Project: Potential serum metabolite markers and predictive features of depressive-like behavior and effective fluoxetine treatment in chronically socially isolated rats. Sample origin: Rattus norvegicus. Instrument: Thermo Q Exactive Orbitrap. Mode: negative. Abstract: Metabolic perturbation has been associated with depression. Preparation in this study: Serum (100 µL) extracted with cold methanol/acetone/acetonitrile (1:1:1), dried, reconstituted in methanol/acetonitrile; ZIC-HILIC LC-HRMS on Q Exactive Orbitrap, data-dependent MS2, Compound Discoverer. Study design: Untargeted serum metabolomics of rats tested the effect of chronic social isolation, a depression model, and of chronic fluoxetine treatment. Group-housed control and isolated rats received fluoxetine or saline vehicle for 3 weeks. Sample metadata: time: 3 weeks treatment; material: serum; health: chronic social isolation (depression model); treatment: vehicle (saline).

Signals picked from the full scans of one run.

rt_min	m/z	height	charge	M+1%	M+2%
6.66	189.0413	7.2e4	-	-	-
6.66	136.9925	7.1e4	-	-	-
6.66	72.9932	7.0e4	-	-	-
6.66	327.1284	6.9e4	-	-	-
6.66	293.1241	6.8e4	-	-	-
6.66	311.1686	6.8e4	-	-	-
6.66	110.9771	6.8e4	-	-	-
6.66	63.9925	6.6e4	-	-	-
6.66	130.0885	6.4e4	-	-	-
6.66	324.9654	5.9e4	-	-	-
6.66	291.1084	5.8e4	-	-	-
6.66	264.0547	5.7e4	-	-	-
6.66	321.1190	5.6e4	-	-	-
6.66	339.2001	5.5e4	-	-	-
6.66	360.1275	5.4e4	-	-	-
6.66	240.9790	5.4e4	-	-	-
6.66	359.1348	5.2e4	-	-	-
6.66	309.1741	5.2e4	-	-	-
6.66	159.0310	5.1e4	-	-	-
6.66	160.0262	5.1e4	-	-	-
6.66	279.1081	4.9e4	-	-	-
6.66	248.0800	4.9e4	-	-	-
6.66	218.0867	4.8e4	-	-	-
6.66	103.0047	4.6e4	-	-	-
6.66	249.1541	4.5e4	-	-	-
6.66	130.9312	4.5e4	-	-	-
6.66	203.0568	4.5e4	-	-	-
6.66	197.0075	4.5e4	-	-	-
6.66	212.0028	4.4e4	-	-	-
6.66	135.0309	4.4e4	-	-	-
6.66	179.1159	4.4e4	-	-	-
6.66	291.0043	4.3e4	-	-	-
6.66	191.0569	4.2e4	-	-	-
6.66	96.9610	4.2e4	-	-	-
6.66	180.8795	4.1e4	-	-	-
6.66	144.9605	4.0e4	-	-	-
6.66	172.9921	4.0e4	-	-	-
6.66	260.0823	3.7e4	-	-	-
6.66	204.0520	3.4e4	-	-	-
6.66	217.0722	3.4e4	-	-	-
